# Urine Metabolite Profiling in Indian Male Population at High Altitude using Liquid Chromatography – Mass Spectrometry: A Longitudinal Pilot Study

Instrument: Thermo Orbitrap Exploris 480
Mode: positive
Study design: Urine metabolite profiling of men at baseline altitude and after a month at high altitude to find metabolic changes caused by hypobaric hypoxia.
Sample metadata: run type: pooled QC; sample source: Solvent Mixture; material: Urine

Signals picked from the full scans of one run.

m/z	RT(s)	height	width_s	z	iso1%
394.172	303	1.5e7	6	1	17
314.197	303	1.3e7	8	1	13
267.123	303	1.0e7	6	-	-
123.044	303	7.4e6	5	-	-
285.134	303	4.3e6	6	-	-
320.171	303	3.9e6	5	-	-
198.059	303	3.7e6	6	-	-
230.049	303	3.3e6	4	-	-
278.143	303	2.7e6	4	-	-
181.063	303	2.5e6	6	-	-
404.156	303	2.3e6	6	-	-
207.102	303	2.1e6	15	-	-
453.162	303	1.9e6	5	-	-
122.060	304	1.3e7	6	-	-
436.146	304	5.7e6	5	-	-
236.096	304	5.2e6	5	-	-
392.119	304	4.4e6	4	-	-
398.203	304	3.9e6	5	-	-
166.086	304	2.9e6	11	-	-
224.092	304	2.7e6	5	-	-
255.134	304	2.4e6	4	-	-
265.098	304	2.3e6	6	-	-
263.095	304	2.3e6	4	-	-
302.124	304	2.2e6	5	-	-
249.112	304	2.1e6	10	-	-
163.076	304	1.9e6	17	-	-
164.038	305	1.1e7	5	-	-
188.074	305	9.9e6	5	-	-
250.111	305	8.1e6	5	-	-
174.113	305	6.7e6	3	1	19
199.144	305	5.3e6	5	-	-
166.123	305	5.2e6	4	-	-
247.087	305	4.2e6	8	-	-
400.124	305	3.6e6	5	-	-
122.027	305	3.6e6	5	-	-
149.060	305	2.6e6	4	-	-
148.040	305	2.6e6	5	-	-
308.117	305	2.4e6	5	-	-
342.239	305	2.4e6	9	-	-
289.176	305	2.3e6	5	-	-
206.085	306	1.5e7	5	-	-
156.102	306	1.3e7	3	1	10
279.687	306	1.2e7	5	2	29
425.229	306	1.1e7	9	1	26
313.140	306	5.8e6	4	-	-
335.134	306	5.1e6	5	1	19
200.128	306	5.0e6	4	-	-
317.124	306	4.9e6	5	-	-
218.139	306	4.3e6	4	-	-
316.212	306	3.9e6	4	-	-
191.107	306	3.8e6	9	-	-
177.055	306	3.7e6	5	-	-
187.097	306	3.1e6	6	-	-
357.116	306	2.9e6	5	-	-
166.050	306	2.7e6	5	-	-
437.177	306	2.6e6	5	-	-
294.137	306	2.5e6	5	-	-
123.081	306	2.4e6	5	-	-
134.060	307	1.6e7	5	-	-
263.139	307	1.6e7	7	1	18
262.111	307	9.1e6	4	-	-
418.135	307	8.4e6	4	1	19
159.102	307	7.1e6	5	-	-
202.071	307	6.8e6	4	-	-
317.179	307	6.0e6	5	-	-
269.114	307	5.9e6	5	-	-
190.108	307	4.7e6	5	-	-
241.119	307	4.5e6	4	-	-
332.135	307	3.5e6	4	-	-
141.091	307	3.2e6	6	-	-
214.054	307	2.5e6	4	-	-
225.076	307	2.2e6	4	-	-
172.097	307	2.0e6	6	-	-
226.108	308	4.2e6	3	-	-
344.135	308	4.1e6	4	-	-
441.151	308	3.9e6	7	1	28
144.102	308	3.8e6	5	-	-
167.071	308	3.0e6	6	-	-
358.114	308	2.5e6	6	-	-
339.108	308	2.5e6	5	-	-
320.117	308	2.4e6	5	-	-
466.229	308	2.0e6	7	-	-
545.138	309	1.2e7	4	1	27
195.088	309	1.1e7	4	-	-
130.050	309	9.8e6	31	-	-
409.165	309	8.4e6	4	1	27
279.101	309	6.4e6	4	-	-
182.081	309	6.2e6	6	-	-
278.106	309	5.6e6	5	-	-
290.197	309	5.2e6	5	-	-
170.060	309	3.5e6	5	-	-
578.187	309	3.2e6	4	-	-
310.165	309	3.2e6	5	-	-
305.125	309	2.8e6	5	-	-
203.082	309	2.8e6	5	-	-
551.236	309	2.7e6	4	-	-
144.081	309	2.5e6	5	-	-
195.077	309	2.5e6	5	-	-
153.128	309	2.2e6	5	-	-
391.154	309	2.2e6	4	-	-
